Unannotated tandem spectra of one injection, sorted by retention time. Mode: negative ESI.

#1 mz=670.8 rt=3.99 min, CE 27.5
366.3:14 482.4:10 606.9:16 614.1:10 626.1:13 631.1:26 637.5:57 638.1:23 639.9:23 643.5:89 654.7:75 657.1:100 658.2:46 660.7:49

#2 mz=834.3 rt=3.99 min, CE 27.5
734.5:27 744.2:34 789.5:71 790.2:40 800.5:59 808.0:56 811.9:20 814.0:67 814.7:44 815.7:21 818.0:85 818.7:100 823.8:73 824.5:46

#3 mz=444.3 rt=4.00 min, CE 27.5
127.9:20 146.0:12 181.1:8 225.1:23 253.1:7 314.2:41 315.1:68 316.3:9 382.3:18 399.4:14 400.3:100 401.4:29 426.1:99 427.3:28

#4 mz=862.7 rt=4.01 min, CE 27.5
487.1:15 487.8:13 766.2:31 788.3:30 812.5:18 817.2:35 818.1:51 818.8:100 836.1:17 839.2:68 840.2:24 841.2:14 844.8:47 850.7:45

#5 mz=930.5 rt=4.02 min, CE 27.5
487.5:23 496.2:9 837.9:13 843.3:11 880.3:20 886.2:100 887.0:30 889.8:39 890.7:17 908.5:16 912.3:34 913.0:22 914.5:9 918.4:22

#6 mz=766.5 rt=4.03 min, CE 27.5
687.3:14 725.7:50 726.5:10 729.7:11 732.1:8 735.7:75 741.4:16 742.1:61 745.7:54 746.5:18 750.2:29 751.7:100 752.5:24 756.4:81

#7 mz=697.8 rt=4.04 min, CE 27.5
472.2:4 487.4:5 659.9:4 664.4:100 681.2:5 684.2:5

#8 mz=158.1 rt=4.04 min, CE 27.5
101.1:1 113.1:1 114.1:1 115.0:1 120.0:1 158.3:100

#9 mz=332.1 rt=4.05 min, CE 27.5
120.0:4 167.1:5 211.0:12 245.0:100

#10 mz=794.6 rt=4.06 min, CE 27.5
760.5:5 762.9:4 763.8:9 767.9:5 768.6:3 771.6:25 774.6:15 775.5:18 776.2:41 778.0:12 779.0:100 780.7:5 782.5:12 783.7:21

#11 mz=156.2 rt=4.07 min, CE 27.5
111.1:1 113.1:1 125.1:1 129.1:1 137.1:1 156.3:100

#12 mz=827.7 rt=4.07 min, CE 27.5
483.6:5 504.0:4 741.2:14 742.6:6 747.1:7 747.8:4 756.2:100 757.1:22 779.2:15 780.0:7 808.9:4 811.7:4 815.2:16 815.9:15

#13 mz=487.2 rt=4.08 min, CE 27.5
166.9:54 314.6:21 323.2:37 324.3:83 325.2:21 399.1:16 401.6:14 424.9:31 426.1:18 442.4:30 443.3:57 444.3:33 468.5:60 469.2:100

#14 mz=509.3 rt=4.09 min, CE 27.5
389.3:32 390.3:6 447.3:4 473.4:8 474.4:4 491.2:100 492.3:28

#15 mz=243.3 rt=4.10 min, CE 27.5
78.9:100 198.2:3 199.1:6 225.0:10

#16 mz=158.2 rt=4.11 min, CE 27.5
112.9:1 158.2:100

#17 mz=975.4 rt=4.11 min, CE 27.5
487.3:100 567.3:33

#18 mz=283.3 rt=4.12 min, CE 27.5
221.2:100 222.3:15 265.2:67 266.2:10

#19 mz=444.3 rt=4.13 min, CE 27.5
128.0:3 146.1:5 181.1:11 225.1:17 314.2:35 315.2:9 382.2:8 399.3:4 400.3:100 401.3:20 425.3:5 426.2:31 427.3:7

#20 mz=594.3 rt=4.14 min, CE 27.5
478.3:3 496.3:54 497.4:16 514.4:36 515.4:10 576.3:100 577.4:28

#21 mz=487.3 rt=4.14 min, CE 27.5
307.1:17 324.2:100 357.8:17 406.2:17 413.4:19 426.3:17 442.1:37 443.4:70 444.2:46 450.6:21 456.2:18 465.5:27 469.3:77 470.5:28

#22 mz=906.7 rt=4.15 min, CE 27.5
767.5:9 773.7:11 782.7:23 797.8:25 798.5:10 841.9:12 880.4:36 881.4:18 884.7:39 886.6:18 890.5:100 891.4:36 896.0:16 896.7:25

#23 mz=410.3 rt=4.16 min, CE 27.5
128.0:20 281.1:87 282.3:12 366.3:12 367.2:4 392.1:100 393.2:20

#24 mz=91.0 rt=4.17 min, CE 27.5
59.0:5 71.0:6 89.0:1 90.9:100

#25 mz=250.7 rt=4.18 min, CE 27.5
78.9:12 97.0:100 178.2:4 187.1:3 189.0:5 191.1:4 206.8:39 208.1:13 210.9:4 232.5:3 233.1:11

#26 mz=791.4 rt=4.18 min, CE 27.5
756.9:5 766.3:47 767.0:100 770.7:8 771.5:3 776.8:56

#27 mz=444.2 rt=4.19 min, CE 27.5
128.0:32 146.0:20 271.3:13 314.3:19 315.2:44 316.2:11 357.3:7 382.4:8 400.3:60 401.2:15 414.3:27 425.5:6 426.2:100 427.3:31

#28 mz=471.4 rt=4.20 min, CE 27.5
339.3:11 352.4:29 353.3:7 356.4:27 357.3:9 396.4:100 397.4:20 409.3:37 410.3:12 414.4:8 427.3:45 428.4:11 453.4:45 454.3:14

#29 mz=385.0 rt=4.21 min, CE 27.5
305.1:100 306.1:20

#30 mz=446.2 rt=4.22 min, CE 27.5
128.0:21 146.0:9 255.3:4 273.2:20 274.3:4 317.1:10 401.2:4 402.3:43 403.4:11 428.1:100 429.4:19

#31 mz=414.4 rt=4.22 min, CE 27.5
277.2:9 295.3:5 321.2:15 339.3:68 340.3:16 351.7:5 352.3:62 353.4:15 355.1:6 357.4:12 370.3:43 371.4:10 396.4:100 397.3:29

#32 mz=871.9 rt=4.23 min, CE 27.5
772.1:72 781.9:29 788.1:58 798.1:33 807.5:24 817.5:24 845.7:75 851.7:94 852.4:65 854.8:18 855.6:91 856.4:29 861.6:100 862.3:19

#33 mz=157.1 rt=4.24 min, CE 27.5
71.0:1 97.0:1 112.1:1 113.0:6 139.1:4 157.0:100

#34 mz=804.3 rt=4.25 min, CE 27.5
745.2:17 763.5:42 769.4:19 773.3:64 774.2:33 777.7:15 779.2:91 780.0:34 783.5:75 784.4:18 788.0:39 789.0:39 789.6:100 794.1:70

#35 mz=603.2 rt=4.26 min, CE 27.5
591.9:100

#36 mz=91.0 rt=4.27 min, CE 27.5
59.0:3 70.9:6 89.0:3 90.8:100

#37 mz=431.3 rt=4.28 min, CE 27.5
160.0:100 161.0:13 162.0:5 288.2:8 304.1:28 305.1:7 325.2:3 345.2:3 386.5:3 390.8:4 412.3:9 413.2:6

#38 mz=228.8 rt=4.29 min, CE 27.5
116.9:3 140.6:3 141.3:3 167.0:5 182.2:4 184.8:100 188.9:53 196.4:11 197.2:8 210.9:9

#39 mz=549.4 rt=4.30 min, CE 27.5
415.3:4 463.3:100 464.4:24 487.4:66 488.4:20 505.5:4 531.4:42 532.3:20

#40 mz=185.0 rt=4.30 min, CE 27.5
89.0:6 115.0:6 122.6:4 139.0:16 140.1:13 141.1:32 153.0:4 155.0:3 167.0:100 185.0:42

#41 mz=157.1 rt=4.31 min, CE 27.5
96.9:1 110.8:1 111.8:1 113.0:7 125.1:1 128.0:1 129.2:2 139.1:6 139.9:1 157.0:100

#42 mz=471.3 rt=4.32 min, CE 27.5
334.3:4 339.2:8 352.4:32 356.5:14 378.4:5 396.4:100 397.4:22 409.3:36 414.4:6 426.3:6 427.3:48 428.3:9 453.4:42 454.4:14

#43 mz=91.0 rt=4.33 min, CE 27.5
59.0:3 70.9:8 88.9:2 90.9:100

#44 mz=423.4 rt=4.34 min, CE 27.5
154.1:43 176.1:7 305.9:6 307.1:6 308.2:6 348.1:6 359.9:8 378.1:38 379.3:14 387.3:9 391.1:7 405.0:100 406.1:28 407.3:12

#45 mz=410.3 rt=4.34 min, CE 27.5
128.0:36 146.0:6 154.0:6 252.0:8 281.1:100 282.2:12 320.1:5 365.0:14 366.0:22 367.0:3 392.1:11

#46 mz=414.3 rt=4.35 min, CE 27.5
321.4:12 338.2:8 339.3:57 340.3:9 352.3:48 353.2:9 355.1:21 357.4:12 369.2:11 370.3:50 371.2:17 395.6:15 396.3:100 397.3:46

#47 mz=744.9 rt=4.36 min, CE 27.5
669.1:3 696.7:4 697.5:4 699.4:8 700.1:4 703.3:4 704.2:8 709.6:7 728.9:6 733.3:9 734.8:100 735.5:58

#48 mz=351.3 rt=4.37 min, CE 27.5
113.0:32 118.9:24 143.0:27 161.1:19 179.0:100 189.0:20 193.1:15 233.3:20 251.1:16 306.2:13 307.1:17 308.1:15 315.2:23 333.2:91

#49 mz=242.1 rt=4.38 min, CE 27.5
86.0:11 167.1:24 180.1:100 181.2:11 197.4:5 198.2:19 212.9:3 223.1:5 224.2:21 225.2:7

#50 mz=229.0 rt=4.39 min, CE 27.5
111.1:100 155.0:8 166.8:3 184.8:19 188.9:11 210.1:4 211.0:4

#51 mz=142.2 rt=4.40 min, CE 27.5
71.0:2 96.9:3 99.0:1 100.9:1 113.2:1 114.0:2 123.1:3 125.0:1 126.9:4 142.2:100

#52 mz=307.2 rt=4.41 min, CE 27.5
233.2:4 245.1:5 257.2:5 259.1:97 260.3:23 261.2:100 262.2:18 263.1:6 279.2:12 289.3:8

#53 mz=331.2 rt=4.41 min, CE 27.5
162.0:73 163.0:6 189.1:6 243.1:33 244.2:3 253.2:4 269.2:51 270.3:8 287.2:100 288.3:19 295.3:4 313.2:27 314.2:7

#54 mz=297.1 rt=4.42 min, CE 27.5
235.2:100 236.2:5 253.2:4 278.2:10 279.2:52 280.3:4

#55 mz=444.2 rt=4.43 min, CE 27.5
128.0:51 146.0:70 253.1:10 271.2:39 314.3:21 315.2:65 316.3:10 382.2:8 399.1:8 400.3:67 401.4:14 425.3:9 426.2:100 427.3:49

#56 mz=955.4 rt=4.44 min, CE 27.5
925.1:6 928.9:13 931.8:24 934.1:24 937.4:100 938.0:91 940.2:7

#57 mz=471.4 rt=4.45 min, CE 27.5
154.1:20 341.4:18 390.6:18 395.3:29 396.4:17 397.9:27 426.2:100 427.2:47 428.4:45 443.2:19 444.4:19 452.2:68 453.3:52 454.3:50

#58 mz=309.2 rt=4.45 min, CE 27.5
247.2:100 248.2:14 265.2:4 291.2:56 292.2:8

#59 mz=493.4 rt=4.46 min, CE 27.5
315.3:3 373.4:9 374.2:5 431.0:3 433.0:4 475.1:100 476.4:27 493.1:4

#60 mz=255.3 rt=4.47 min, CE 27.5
126.9:7 192.0:9 193.4:6 209.0:8 210.1:28 211.1:100 212.2:35 213.1:5 224.0:4 225.4:4 237.1:11 255.6:4

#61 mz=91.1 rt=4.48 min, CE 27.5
59.0:4 70.8:8 89.0:3 90.9:100

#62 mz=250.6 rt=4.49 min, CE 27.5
137.0:11 175.3:16 179.2:21 180.0:12 188.9:38 205.3:20 206.7:100 218.0:8 219.9:9 223.3:6 232.2:7 233.1:16 233.9:10 235.2:28

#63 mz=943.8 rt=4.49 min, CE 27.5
492.3:13 618.4:43 619.6:23 620.4:100 621.5:34 642.4:9 739.8:21 761.0:42 761.9:23 789.0:12 848.7:25 870.8:66 907.5:21 924.7:10

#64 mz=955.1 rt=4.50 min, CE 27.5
618.5:4 642.3:4 922.9:5 925.0:3 928.4:13 929.3:6 931.2:5 931.8:10 934.1:16 937.4:100 938.3:4 940.1:11

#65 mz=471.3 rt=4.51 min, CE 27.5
162.2:6 185.2:4 237.9:3 353.3:5 355.8:5 356.6:4 409.3:4 424.8:4 426.4:24 427.3:9 430.1:5 438.3:4 453.2:100 454.4:15

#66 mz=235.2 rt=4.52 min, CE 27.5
78.9:100 131.1:3 141.0:3 173.1:3 173.8:3 177.2:4 191.0:8 196.1:4 204.7:5 207.2:9 217.1:11 219.5:7 220.1:21

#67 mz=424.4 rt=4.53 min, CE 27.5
128.0:25 295.2:71 296.4:12 355.2:12 379.2:9 380.4:27 381.4:8 405.7:16 406.3:100 407.3:28

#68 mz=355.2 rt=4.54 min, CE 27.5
189.1:11 229.1:10 277.2:12 281.3:15 283.0:16 294.0:9 297.2:9 305.2:9 307.2:60 309.2:73 310.2:21 311.2:100 312.3:29 337.2:71

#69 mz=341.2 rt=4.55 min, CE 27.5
223.1:100 241.1:5 297.1:15 298.2:17

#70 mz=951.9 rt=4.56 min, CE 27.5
929.4:5 930.0:100

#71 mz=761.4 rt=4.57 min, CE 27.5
743.7:100

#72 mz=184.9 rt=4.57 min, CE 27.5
69.0:6 88.9:32 90.2:17 97.0:18 115.0:15 122.3:6 123.0:8 127.1:13 140.3:31 141.1:94 153.1:11 166.1:29 167.0:88 185.1:100

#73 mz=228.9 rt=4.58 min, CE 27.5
155.3:3 167.1:7 182.9:14 184.2:14 184.9:79 189.0:100 190.0:3 195.9:5 200.1:3 201.1:4 210.1:3 211.1:39 227.1:4 229.1:6

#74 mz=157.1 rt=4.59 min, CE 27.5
113.0:2 139.0:2 157.0:100

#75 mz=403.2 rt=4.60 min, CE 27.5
179.1:30 222.0:47 223.2:100 284.1:40 301.1:93 328.3:31 334.4:29 335.0:84 341.1:20 358.1:42 359.2:59 360.4:39 384.5:47 385.3:29

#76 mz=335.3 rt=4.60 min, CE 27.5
187.2:5 257.3:9 272.2:4 273.2:10 274.4:5 275.1:15 289.7:4 290.5:7 291.3:9 295.0:100 296.0:5 316.2:10 317.3:23 318.3:4

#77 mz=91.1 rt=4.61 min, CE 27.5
59.0:5 71.0:7 89.0:2 91.0:100

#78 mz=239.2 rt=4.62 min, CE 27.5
83.0:3 129.0:74 137.1:4 155.0:4 177.3:4 195.2:11 221.1:100 222.2:7 223.1:4

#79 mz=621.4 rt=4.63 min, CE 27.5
535.4:100 536.5:25 559.4:58 560.4:17 603.5:47 604.6:12

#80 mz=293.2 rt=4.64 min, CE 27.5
221.2:25 236.0:100

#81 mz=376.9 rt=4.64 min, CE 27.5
293.1:4 314.5:15 315.1:100 358.9:10

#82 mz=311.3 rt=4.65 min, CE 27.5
249.2:100 250.2:17 293.3:43 294.2:7

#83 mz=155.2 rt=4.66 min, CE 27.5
97.5:1 98.9:1 109.0:2 111.0:11 112.0:2 113.0:1 119.9:2 124.3:1 127.1:9 128.1:2 136.2:2 136.9:6 146.5:2 155.2:100

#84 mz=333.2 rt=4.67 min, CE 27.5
203.0:5 205.1:9 217.2:4 283.1:5 285.2:60 286.3:13 287.3:100 288.2:18 314.5:3 315.2:5

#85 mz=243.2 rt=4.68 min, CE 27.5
125.0:100 169.0:24

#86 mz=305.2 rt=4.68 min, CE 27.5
249.0:4 250.0:4 251.0:3 261.2:4 263.1:3 277.1:100 278.1:19

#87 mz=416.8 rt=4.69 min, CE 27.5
295.0:20 310.9:37 329.1:27 334.8:16 343.3:16 353.4:30 354.5:35 355.3:95 356.1:21 372.2:28 373.2:100 398.0:24 398.9:24 416.9:45

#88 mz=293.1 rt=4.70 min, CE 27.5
193.1:36 221.1:40 236.1:100 249.1:31

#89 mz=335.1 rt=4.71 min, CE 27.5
271.4:4 273.2:100 274.3:9 291.2:20 295.0:13 299.2:4 317.2:67 318.2:7

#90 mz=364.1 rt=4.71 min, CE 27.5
246.1:100 247.2:4 290.2:11 319.0:3 320.2:98 321.2:4

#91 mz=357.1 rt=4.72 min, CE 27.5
297.2:4 313.5:27 314.2:100 339.2:18

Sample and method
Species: Rattus norvegicus
Instrument: Thermo Q Exactive Orbitrap
Preparation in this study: Brain hemisphere flash frozen in liquid nitrogen; reversed phase ACE Excel 2 C18-PFP column (100 x 2.1 mm, 2 um); Thermo Q Exactive Orbitrap, positive and negative modes.
This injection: method: negative mode, reversed phase C18-PFP; material: brain tissue; chromatography: Reversed phase; ACE Excel 2 C18-PFP (100 x 2.1mm, 2um)
Dataset: Cocaine administration and withdrawal
Accession: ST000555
